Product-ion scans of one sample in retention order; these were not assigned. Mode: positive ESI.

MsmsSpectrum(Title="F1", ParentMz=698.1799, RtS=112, mass_to_charge=[498.170,521.140,550.198,579.142,594.161,638.156,656.169,698.179], rel_int=[3,14,2,3,16,100,3,45])

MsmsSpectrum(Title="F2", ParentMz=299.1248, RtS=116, mass_to_charge=[96.950,130.939,153.007,187.000,243.059,283.080,299.128], rel_int=[27,75,2,100,50,6,61])

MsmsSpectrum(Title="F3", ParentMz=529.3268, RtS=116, mass_to_charge=[86.098,104.108,136.932,162.949,240.097,316.950,327.285,346.014,433.190,445.200,473.122,473.143,490.790,492.273,492.337,492.356,499.787,529.329], rel_int=[1,10,1,4,2,2,3,2,4,5,2,4,3,4,9,6,2,100])

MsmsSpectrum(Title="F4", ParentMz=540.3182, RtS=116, mass_to_charge=[104.106,133.086,203.006,223.085,436.150,532.337,540.314], rel_int=[5,11,9,5,26,7,100])

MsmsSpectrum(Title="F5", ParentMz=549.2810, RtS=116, mass_to_charge=[59.063,104.104,104.112,489.245,490.220,490.242,490.275,493.257,549.280], rel_int=[16,6,6,6,9,43,9,4,100])

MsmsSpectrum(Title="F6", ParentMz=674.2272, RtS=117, mass_to_charge=[555.165,557.158,614.177,614.330,616.172,674.226], rel_int=[5,8,100,5,97,19])

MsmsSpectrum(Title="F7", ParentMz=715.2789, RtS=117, mass_to_charge=[557.149,616.174,655.129], rel_int=[2,100,11])

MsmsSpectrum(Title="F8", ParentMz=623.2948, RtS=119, mass_to_charge=[104.108,430.161,430.178,448.175,490.821,492.339,504.193,504.205,504.216,507.245,507.275,507.297,546.213,563.275,563.306,605.306,621.322,623.296], rel_int=[9,4,1,3,1,10,1,1,2,19,1,1,2,25,1,1,1,100])

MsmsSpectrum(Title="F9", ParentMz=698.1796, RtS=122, mass_to_charge=[521.139,594.167,638.153,656.164,698.179], rel_int=[11,18,100,4,44])

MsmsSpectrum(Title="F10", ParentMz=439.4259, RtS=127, mass_to_charge=[88.113,89.061,133.083,214.948,239.147,239.162,240.144,240.155,250.172,318.960,319.187,319.204,352.328,379.194,379.231,421.342,422.358,439.426], rel_int=[71,5,5,8,18,5,9,12,5,3,9,10,6,4,10,8,17,100])

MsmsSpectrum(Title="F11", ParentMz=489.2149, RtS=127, mass_to_charge=[129.010,147.019,147.035,215.143,245.002,254.987,321.028,377.091,433.151,489.211], rel_int=[4,18,3,2,3,4,35,100,82,70])

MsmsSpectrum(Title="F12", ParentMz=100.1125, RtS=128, mass_to_charge=[53.040,53.046,55.057,58.070,83.087,100.114], rel_int=[2,2,100,3,78,86])

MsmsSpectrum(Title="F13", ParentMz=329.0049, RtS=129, mass_to_charge=[80.973,98.985,100.989,107.965,174.992,176.989,251.001,252.996,329.001], rel_int=[9,93,2,2,39,24,19,36,100])

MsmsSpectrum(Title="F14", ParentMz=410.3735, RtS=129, mass_to_charge=[58.896,59.063,88.110,102.113,123.078,132.136,239.149,262.977,267.116,375.264,393.174,393.335,393.378,410.379], rel_int=[2,33,2,2,2,3,5,5,2,5,3,2,6,100])

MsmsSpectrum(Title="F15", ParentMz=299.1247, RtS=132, mass_to_charge=[96.953,130.939,153.015,180.983,187.001,243.061,243.100,299.122], rel_int=[22,100,11,9,97,54,3,73])

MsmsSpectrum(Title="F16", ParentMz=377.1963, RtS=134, mass_to_charge=[98.976,196.915,214.953,256.964,295.193,317.023,317.041,317.186,377.196], rel_int=[3,2,4,77,8,4,2,4,100])

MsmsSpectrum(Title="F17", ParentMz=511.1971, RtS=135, mass_to_charge=[104.105,124.999,184.060,184.073,185.073,212.144,295.180,319.186,384.897,391.204,451.123,453.178,455.109,455.128,455.151,493.332,493.360,511.195], rel_int=[2,3,2,13,10,4,6,3,2,4,12,7,7,18,18,3,8,100])

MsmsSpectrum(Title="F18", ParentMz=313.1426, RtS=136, mass_to_charge=[65.041,91.055,149.022,205.084,295.196,296.152,313.139], rel_int=[3,87,100,37,57,8,55])

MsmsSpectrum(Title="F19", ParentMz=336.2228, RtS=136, mass_to_charge=[295.195,295.220], rel_int=[100,5])

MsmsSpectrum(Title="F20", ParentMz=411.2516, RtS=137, mass_to_charge=[154.975,308.149,310.169,351.140,351.163,351.189,351.203,370.209,411.246], rel_int=[3,6,100,3,3,10,6,3,6])

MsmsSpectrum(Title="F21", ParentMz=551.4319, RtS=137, mass_to_charge=[295.193,313.202,431.123,533.408,551.432], rel_int=[100,4,8,3,78])

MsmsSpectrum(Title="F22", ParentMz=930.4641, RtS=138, mass_to_charge=[614.210,616.174,674.222,674.260,845.617,930.475], rel_int=[3,100,23,5,2,16])

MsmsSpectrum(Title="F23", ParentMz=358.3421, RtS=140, mass_to_charge=[59.063,152.059,228.089,229.043,256.962,323.295,341.092,341.126,358.337], rel_int=[26,3,3,4,6,5,100,3,18])

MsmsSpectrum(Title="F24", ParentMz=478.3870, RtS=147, mass_to_charge=[88.113,207.031,235.929,235.963,321.218,322.217,323.214,355.064,371.125,377.208,418.187,418.221,443.274,443.339,461.262], rel_int=[100,6,4,3,2,8,4,2,4,2,77,4,2,6,3])

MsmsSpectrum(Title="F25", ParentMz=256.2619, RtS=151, mass_to_charge=[55.057,59.052,77.042,85.042,88.076,105.034,113.952,117.094,127.047,127.086,133.087,154.977,163.074,195.957,196.025,214.153,239.135,256.263], rel_int=[1,1,1,1,2,4,5,1,1,3,1,8,16,3,1,2,15,100])

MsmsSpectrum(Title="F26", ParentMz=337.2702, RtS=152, mass_to_charge=[59.059,84.087,153.062,157.015,212.125,216.950,238.162,277.007,279.147,295.216,337.273], rel_int=[1,1,1,2,3,23,1,5,2,3,100])

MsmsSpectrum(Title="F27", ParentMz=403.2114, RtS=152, mass_to_charge=[151.163,194.924,236.938,259.156,260.947,280.921,296.966,298.995,342.956,386.155,403.210], rel_int=[1,22,14,2,8,23,6,9,14,9,100])

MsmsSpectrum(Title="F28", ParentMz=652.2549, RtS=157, mass_to_charge=[488.260,523.144,530.199,555.154,579.251,581.242,593.121,615.174,616.166,617.154,635.298,635.370,637.305,644.301], rel_int=[39,60,10,31,42,11,86,22,22,22,72,11,100,22])

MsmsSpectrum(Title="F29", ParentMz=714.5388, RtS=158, mass_to_charge=[133.086,177.114,184.069,227.122,283.263,415.332,509.377,616.162,637.309,654.096,654.130,655.128,679.464,697.502], rel_int=[3,4,2,2,100,6,2,3,8,9,15,2,10,41])

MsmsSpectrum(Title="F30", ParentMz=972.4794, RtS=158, mass_to_charge=[525.175,581.239,637.301,638.305,654.328,655.333,972.477], rel_int=[2,17,100,10,26,3,17])

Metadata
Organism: Homo sapiens
Material: plasma
Project: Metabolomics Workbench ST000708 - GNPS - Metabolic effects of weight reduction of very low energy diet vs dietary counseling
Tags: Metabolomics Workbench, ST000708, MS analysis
